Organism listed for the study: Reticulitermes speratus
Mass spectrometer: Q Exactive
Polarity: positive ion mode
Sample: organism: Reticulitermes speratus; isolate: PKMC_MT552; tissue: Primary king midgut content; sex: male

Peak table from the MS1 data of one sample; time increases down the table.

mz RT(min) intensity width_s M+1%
751.619 35.55 1.1e5 13 -
660.542 35.59 1.0e5 11 -
537.536 35.62 3.6e5 11 39
769.557 35.65 1.1e5 10 -
582.546 35.69 1.8e5 17 39
757.623 35.79 1.8e5 16 47
732.555 35.87 4.4e5 12 41
532.440 35.87 2.9e5 10 34
867.668 35.90 2.6e5 26 -
686.557 35.90 2.1e5 16 32
707.486 35.90 1.5e5 14 44
582.546 36.02 2.0e5 11 -
800.620 36.02 1.4e5 73 60
684.204 36.05 1.7e6 11 59
655.470 36.05 2.5e5 15 46
634.541 36.08 3.9e5 13 43
838.641 36.08 1.3e5 49 -
639.496 36.08 1.1e5 15 42
732.555 36.28 5.3e5 11 42
702.543 36.36 1.9e5 31 51
584.525 36.44 1.3e5 13 47
710.594 36.47 1.8e5 39 51
765.636 36.51 2.7e5 11 46
579.439 36.51 1.7e5 13 33
786.565 36.51 1.5e5 11 62
558.509 36.51 1.4e5 11 35
762.601 36.55 3.7e5 17 52
728.560 36.58 2.2e5 11 -
759.638 36.58 1.1e5 20 48
566.551 36.63 1.3e5 14 -
772.623 36.67 2.4e5 14 49
752.560 36.70 1.7e5 12 44
584.525 36.77 4.3e5 12 41
605.455 36.77 3.6e5 12 37
826.573 36.77 3.5e5 14 62
815.644 36.77 2.8e5 28 30
835.571 36.77 2.4e5 28 55
589.481 36.77 1.9e5 12 45
788.617 36.80 1.1e7 14 49
765.636 36.80 6.1e5 10 48
810.599 36.80 5.5e5 14 52
786.566 36.80 3.3e5 10 47
624.236 36.80 2.4e5 10 60
770.594 36.80 1.6e5 12 62
698.593 36.84 1.0e5 27 53
728.560 36.91 1.5e6 12 49
750.542 36.91 3.2e5 12 50
747.574 36.91 2.1e5 10 -
766.515 36.91 1.7e5 12 52
872.683 36.91 1.4e5 51 67
842.664 36.94 1.9e5 51 -
754.575 36.98 4.8e5 12 53
419.316 36.98 2.7e5 16 36
845.612 36.98 2.0e5 49 -
566.551 36.98 1.9e5 23 43
776.557 36.98 1.1e5 12 53
791.655 37.04 1.3e5 18 61
736.609 37.08 2.5e5 33 -
724.609 37.08 2.1e5 29 -
853.379 37.08 2.1e5 12 68
776.617 37.11 1.8e5 18 45
757.539 37.11 1.1e5 31 48
701.597 37.11 1.0e5 18 41
730.575 37.18 1.2e6 12 45
752.557 37.18 2.1e5 12 45
737.613 37.18 1.4e5 25 -
745.538 37.18 1.1e5 21 -
814.641 37.21 5.3e5 50 -
725.613 37.21 1.1e5 29 -
593.454 37.21 1.0e5 12 43
746.570 37.25 6.1e6 12 45
768.553 37.25 1.0e6 10 44
784.526 37.25 6.6e5 12 49
806.509 37.25 2.1e5 12 45
552.514 37.25 2.0e5 10 40
790.534 37.25 1.4e5 12 53
830.523 37.25 1.4e5 14 49
660.557 37.28 2.9e5 10 43
681.486 37.28 2.1e5 12 53
610.541 37.32 9.5e5 16 37
631.470 37.32 7.0e5 16 42
615.496 37.32 3.1e5 26 31
665.512 37.32 1.0e5 10 -
779.651 37.35 2.2e5 12 50
800.581 37.35 1.4e5 12 52
619.470 37.38 2.5e5 14 37
802.633 37.38 1.4e5 20 -
840.657 37.42 1.0e6 51 53
861.586 37.42 4.4e5 51 54
598.541 37.42 3.2e5 16 38
603.496 37.42 1.4e5 12 39
817.668 37.45 3.1e5 10 54
838.596 37.45 1.8e5 10 51
664.588 37.52 1.5e5 10 34
636.557 37.55 4.2e6 11 44
657.486 37.55 2.6e6 11 44
641.512 37.55 1.2e6 11 46
758.223 37.66 9.3e5 12 -
759.223 37.66 7.3e5 12 -
760.221 37.66 5.9e5 12 51
565.567 37.79 6.9e5 13 36
760.586 37.79 1.4e5 19 59
645.486 37.96 1.7e5 14 48
624.557 37.99 2.5e5 14 46
774.638 38.05 2.5e5 17 49
552.514 38.11 3.7e5 11 45
712.609 38.17 1.9e5 36 -
730.575 38.26 1.2e6 11 52
793.667 38.26 5.6e5 11 57
814.597 38.26 3.4e5 11 56
752.557 38.26 2.3e5 11 44
798.623 38.26 2.0e5 7 54
770.651 38.26 1.5e5 34 -
768.531 38.26 1.5e5 11 45
759.554 38.29 4.6e5 32 45
743.580 38.29 2.1e5 32 42
624.557 38.29 1.9e5 9 45
645.486 38.29 1.4e5 9 39
738.625 38.36 1.1e6 32 46
767.652 38.36 1.2e5 12 48
612.557 38.39 6.6e5 12 42
633.486 38.39 4.9e5 12 42
617.512 38.39 2.4e5 10 54
698.256 38.43 3.0e5 11 66
842.617 38.46 1.3e5 8 -
732.591 38.50 3.6e5 12 54
842.672 38.50 2.2e5 43 -
793.667 38.53 1.5e6 12 54
814.597 38.53 7.6e5 12 56
798.623 38.53 4.1e5 12 47
586.541 38.53 1.7e5 14 41
607.470 38.53 1.5e5 14 42
764.641 38.62 5.0e5 26 50
785.570 38.62 2.1e5 26 49
612.557 38.69 2.9e6 10 43
819.683 38.69 2.2e6 9 57
840.612 38.69 1.3e6 11 52
617.512 38.69 1.0e6 12 43
824.638 38.69 5.9e5 11 58
726.625 38.69 1.6e5 28 49
633.486 38.72 1.9e6 12 39
652.552 38.72 1.6e5 12 43
577.519 38.72 1.3e5 12 44
736.609 38.79 1.6e5 20 46
659.502 38.89 6.6e6 12 43
643.527 38.89 3.5e6 12 44
752.641 38.89 6.7e5 21 57
666.604 38.89 4.5e5 10 42
773.570 38.89 2.6e5 24 65
573.901 38.89 2.1e5 10 20
757.595 38.89 1.2e5 24 -
638.573 38.92 1.4e7 10 44
339.289 38.92 5.2e5 12 22
603.534 38.92 3.6e5 12 41
678.567 38.92 2.5e5 10 46
705.498 38.92 1.7e5 12 62
621.545 38.92 1.4e5 12 35
843.675 38.92 1.4e5 14 -
594.583 38.92 1.3e5 14 59
758.605 38.95 1.5e5 14 48
790.656 38.99 7.7e5 18 52
811.586 38.99 3.7e5 18 50
662.572 38.99 3.6e5 10 47
683.501 38.99 2.2e5 12 46
795.611 38.99 1.3e5 18 59
863.602 38.99 1.1e5 45 -
574.487 38.99 1.1e5 10 -
750.625 38.99 1.0e5 18 50
807.683 39.02 2.0e5 12 -
770.651 39.02 1.6e5 16 46
828.612 39.02 1.1e5 14 -
832.242 39.05 4.0e5 12 76
782.651 39.05 3.0e5 10 48
796.667 39.18 1.6e5 13 46
808.666 39.22 3.4e5 10 46
626.572 39.25 4.9e5 13 42
647.502 39.25 3.2e5 13 42
631.528 39.25 1.7e5 13 41
626.572 39.59 2.6e5 9 42
647.502 39.59 1.7e5 9 42
593.598 39.65 4.5e5 13 44
778.656 39.69 2.1e5 15 58
761.570 39.78 1.2e5 32 -
772.274 39.81 2.1e5 10 -
773.276 39.81 1.7e5 10 78
445.452 39.81 1.0e5 10 32
821.699 39.87 3.9e5 12 57
740.641 39.87 3.7e5 27 45
842.627 39.87 2.1e5 12 51
798.682 39.91 3.9e5 27 57
819.612 39.91 1.7e5 30 61
588.503 39.94 3.0e7 10 39
609.432 39.94 6.4e6 10 38
593.457 39.94 4.0e6 12 41
571.475 39.94 3.9e6 10 40
616.533 39.94 1.0e6 10 46
591.502 39.94 4.6e5 10 22
666.567 39.94 2.2e5 21 -
829.654 39.94 1.5e5 27 52
602.518 39.94 1.4e5 12 -
